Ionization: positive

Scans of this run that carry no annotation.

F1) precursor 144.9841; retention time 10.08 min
BEGIN PEAKS
121.965:100%
144.983:19%
131.962:16%
103.957:4%
132.966:3%
86.060:3%
END PEAKS

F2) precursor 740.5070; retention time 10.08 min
BEGIN PEAKS
740.508:100%
738.482:22%
686.443:17%
438.285:15%
255.166:14%
665.949:13%
117.091:12%
319.150:11%
738.162:11%
467.817:11%
357.011:11%
738.756:11%
529.010:10%
641.428:10%
720.798:10%
738.872:10%
286.846:10%
287.865:10%
294.205:10%
381.187:10%
402.245:9%
466.911:9%
END PEAKS

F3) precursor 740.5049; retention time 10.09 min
BEGIN PEAKS
740.507:100%
738.514:23%
685.438:14%
117.090:12%
355.160:10%
710.250:9%
402.761:8%
357.236:8%
485.374:8%
563.371:8%
224.962:7%
371.258:7%
391.255:7%
738.659:7%
487.326:7%
737.858:7%
342.716:6%
102.099:6%
224.172:6%
226.949:6%
438.270:6%
679.453:6%
END PEAKS

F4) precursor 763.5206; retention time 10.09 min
BEGIN PEAKS
101.071:100%
447.294:22%
760.272:18%
504.819:15%
532.030:12%
102.075:12%
685.977:10%
603.426:10%
759.487:10%
761.834:10%
495.268:9%
251.130:9%
179.117:9%
189.167:9%
331.146:9%
518.850:9%
591.388:9%
619.423:9%
733.521:9%
343.141:9%
365.999:9%
721.966:9%
END PEAKS

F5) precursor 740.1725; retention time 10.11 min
BEGIN PEAKS
740.174:100%
685.410:43%
738.502:41%
233.180:30%
719.993:25%
686.473:24%
737.509:22%
583.401:20%
458.812:19%
166.122:19%
331.202:17%
514.378:17%
337.900:16%
425.010:16%
738.460:15%
409.140:15%
453.741:15%
496.321:15%
679.265:15%
735.369:15%
736.984:15%
238.948:14%
END PEAKS

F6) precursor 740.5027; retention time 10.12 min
BEGIN PEAKS
740.501:100%
739.002:30%
738.495:18%
733.515:14%
738.740:14%
258.192:12%
665.552:10%
737.555:10%
685.439:10%
583.396:10%
208.122:9%
397.275:9%
738.381:9%
591.053:9%
737.705:9%
467.306:9%
213.044:8%
688.335:8%
124.100:8%
117.092:8%
640.421:8%
738.190:8%
END PEAKS

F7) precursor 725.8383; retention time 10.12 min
BEGIN PEAKS
685.434:100%
686.438:49%
687.439:12%
725.833:7%
663.451:7%
439.198:5%
664.472:4%
495.271:4%
551.329:4%
496.274:2%
722.515:2%
703.448:2%
328.092:2%
608.388:2%
END PEAKS

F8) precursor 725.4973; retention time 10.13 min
BEGIN PEAKS
685.435:100%
686.441:42%
725.492:21%
663.449:10%
687.439:7%
664.459:6%
607.395:5%
439.212:4%
495.261:4%
685.547:3%
440.202:3%
723.524:3%
581.039:3%
551.327:2%
723.350:2%
608.390:2%
660.924:2%
253.181:2%
703.454:2%
497.282:2%
361.061:2%
378.180:2%
END PEAKS

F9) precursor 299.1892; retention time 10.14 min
BEGIN PEAKS
151.094:100%
131.078:93%
133.075:86%
257.951:86%
104.994:79%
199.105:75%
253.177:75%
85.995:68%
283.178:64%
END PEAKS

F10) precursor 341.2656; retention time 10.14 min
BEGIN PEAKS
341.268:100%
202.992:10%
152.081:8%
170.160:7%
325.258:6%
298.999:6%
326.288:6%
171.121:6%
174.012:6%
315.988:5%
339.365:5%
210.087:5%
END PEAKS

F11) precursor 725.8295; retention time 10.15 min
BEGIN PEAKS
685.434:100%
686.444:34%
725.827:33%
687.440:13%
664.456:7%
679.462:6%
663.458:6%
409.266:5%
607.386:5%
723.950:4%
669.397:4%
477.320:4%
185.115:4%
721.962:3%
466.300:3%
180.097:3%
421.057:3%
529.331:3%
617.076:3%
165.069:3%
402.745:3%
483.946:3%
END PEAKS

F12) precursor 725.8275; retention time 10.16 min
BEGIN PEAKS
685.433:100%
686.439:52%
725.831:24%
687.444:7%
723.302:6%
607.377:6%
663.459:6%
233.174:5%
173.083:5%
545.363:4%
722.474:4%
592.831:4%
723.004:4%
723.081:4%
363.901:3%
722.732:3%
433.328:3%
345.031:3%
609.417:3%
723.995:3%
387.844:3%
700.798:3%
END PEAKS

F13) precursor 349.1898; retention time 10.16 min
BEGIN PEAKS
349.185:100%
333.202:16%
347.181:12%
347.137:9%
222.981:7%
206.090:7%
281.181:6%
178.990:5%
291.202:5%
219.035:4%
305.182:4%
333.119:4%
END PEAKS

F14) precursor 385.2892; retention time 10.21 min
BEGIN PEAKS
385.290:100%
383.276:13%
123.048:8%
383.167:6%
178.893:5%
237.116:5%
269.125:5%
383.207:5%
170.053:5%
132.997:4%
135.007:4%
150.926:4%
147.079:4%
367.973:4%
383.315:4%
338.338:4%
345.171:4%
289.020:4%
325.184:4%
189.005:4%
END PEAKS

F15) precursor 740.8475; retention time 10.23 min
BEGIN PEAKS
740.853:100%
738.764:26%
504.844:23%
554.374:21%
737.508:21%
409.772:19%
333.218:19%
739.261:17%
681.527:16%
738.551:16%
590.060:13%
607.323:13%
462.843:12%
492.979:12%
731.416:12%
301.863:12%
407.312:12%
458.303:12%
577.990:12%
578.943:12%
233.075:11%
363.134:11%
END PEAKS

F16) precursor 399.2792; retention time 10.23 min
BEGIN PEAKS
378.001:100%
367.993:65%
387.007:50%
247.930:35%
397.290:31%
397.325:31%
379.002:30%
115.964:22%
397.263:21%
197.079:18%
171.952:16%
331.028:16%
367.007:16%
374.973:16%
117.963:15%
158.959:15%
290.932:15%
376.999:15%
136.955:14%
397.005:14%
357.993:13%
229.908:12%
END PEAKS

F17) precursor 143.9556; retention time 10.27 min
BEGIN PEAKS
121.965:100%
131.962:28%
114.955:11%
103.953:8%
102.953:6%
123.987:5%
END PEAKS

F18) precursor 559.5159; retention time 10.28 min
BEGIN PEAKS
559.520:100%
222.978:6%
294.140:5%
556.433:4%
557.261:4%
510.870:4%
427.081:4%
387.151:3%
203.022:3%
359.159:3%
181.134:3%
361.904:3%
492.079:3%
515.260:3%
264.094:3%
339.102:2%
363.871:2%
85.105:2%
287.951:2%
293.894:2%
478.985:2%
279.155:2%
END PEAKS

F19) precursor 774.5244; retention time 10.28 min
BEGIN PEAKS
774.526:100%
467.308:22%
175.132:15%
738.519:15%
453.807:13%
322.217:13%
435.297:12%
770.856:12%
158.971:11%
453.286:11%
772.516:10%
505.318:10%
553.366:10%
293.179:9%
477.169:9%
755.213:9%
306.195:9%
438.279:9%
557.033:9%
569.869:9%
632.421:9%
235.167:9%
END PEAKS

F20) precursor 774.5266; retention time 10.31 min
BEGIN PEAKS
774.530:100%
462.806:13%
629.090:13%
683.962:13%
201.132:12%
644.431:12%
771.881:12%
77.060:11%
733.452:11%
132.992:11%
437.781:10%
496.337:10%
605.003:10%
117.092:9%
216.153:9%
467.810:9%
542.846:9%
757.499:9%
441.243:9%
505.335:9%
716.478:9%
728.520:9%
END PEAKS

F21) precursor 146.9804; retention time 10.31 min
BEGIN PEAKS
123.964:100%
146.979:55%
124.965:17%
118.959:8%
121.966:8%
107.060:7%
132.075:6%
144.984:6%
END PEAKS

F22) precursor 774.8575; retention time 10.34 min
BEGIN PEAKS
774.858:100%
753.751:58%
261.130:54%
474.314:40%
435.282:36%
583.413:36%
760.247:36%
767.144:36%
232.072:35%
770.605:35%
230.151:34%
238.929:34%
772.859:34%
337.204:33%
734.834:32%
497.381:31%
474.665:30%
157.115:29%
466.301:29%
516.345:29%
772.218:29%
250.971:28%
END PEAKS

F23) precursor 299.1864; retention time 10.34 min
BEGIN PEAKS
299.184:100%
283.177:10%
253.178:9%
128.995:7%
168.890:7%
184.894:6%
196.111:6%
149.058:5%
82.939:5%
133.075:4%
136.110:4%
END PEAKS

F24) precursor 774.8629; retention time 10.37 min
BEGIN PEAKS
774.858:100%
336.724:21%
718.821:18%
661.442:17%
214.140:16%
351.231:16%
708.476:16%
761.964:16%
339.177:14%
345.067:14%
474.990:14%
772.272:14%
391.317:13%
482.318:13%
215.167:12%
394.792:12%
473.986:12%
512.678:12%
571.384:12%
580.928:12%
385.010:11%
447.974:11%
END PEAKS

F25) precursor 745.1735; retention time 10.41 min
BEGIN PEAKS
745.176:100%
197.116:18%
217.104:16%
563.372:15%
743.014:15%
703.712:14%
247.838:14%
248.165:13%
259.037:13%
487.333:13%
408.251:13%
299.866:12%
344.905:12%
255.152:11%
408.064:11%
441.057:11%
642.769:11%
735.887:11%
742.497:11%
235.124:10%
740.843:10%
573.876:10%
END PEAKS

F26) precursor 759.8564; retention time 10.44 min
BEGIN PEAKS
759.851:100%
229.105:11%
273.173:11%
548.359:10%
671.716:10%
244.914:10%
413.394:10%
359.246:9%
379.143:9%
612.416:9%
347.136:8%
657.219:8%
157.126:8%
302.712:8%
629.501:8%
319.979:8%
365.230:8%
477.297:8%
595.938:8%
235.177:8%
331.207:8%
233.168:7%
END PEAKS

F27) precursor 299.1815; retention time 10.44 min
BEGIN PEAKS
299.183:100%
297.171:19%
89.058:15%
253.165:11%
215.998:10%
133.087:9%
92.948:8%
241.011:8%
202.999:8%
136.077:8%
169.005:8%
97.063:7%
297.227:7%
131.088:6%
280.201:6%
END PEAKS

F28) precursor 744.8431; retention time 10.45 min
BEGIN PEAKS
744.841:100%
336.977:29%
735.851:24%
583.424:23%
175.131:21%
261.127:21%
729.495:21%
383.952:19%
435.275:18%
726.175:18%
258.927:17%
130.098:17%
209.131:16%
742.258:16%
313.215:15%
566.389:15%
642.066:15%
670.450:15%
700.975:15%
720.986:15%
243.167:14%
262.952:14%
END PEAKS

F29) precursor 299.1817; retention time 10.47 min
BEGIN PEAKS
299.182:100%
283.173:11%
252.050:10%
89.060:9%
159.092:8%
254.180:7%
121.079:6%
202.125:6%
259.133:5%
END PEAKS

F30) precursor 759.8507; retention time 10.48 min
BEGIN PEAKS
759.856:100%
758.196:19%
757.923:15%
757.494:10%
249.184:8%
758.069:8%
496.835:8%
226.950:7%
455.982:7%
714.481:7%
81.076:7%
554.367:7%
621.416:7%
757.004:7%
240.971:7%
402.757:7%
457.031:6%
299.046:6%
719.819:6%
253.107:6%
474.346:6%
703.976:6%
END PEAKS

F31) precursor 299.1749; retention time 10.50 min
BEGIN PEAKS
167.991:100%
115.959:97%
283.292:94%
256.129:81%
297.164:81%
90.972:75%
129.990:75%
132.985:69%
297.126:69%
172.032:66%
277.070:66%
233.019:63%
184.892:59%
234.062:59%
258.090:59%
253.185:53%
END PEAKS
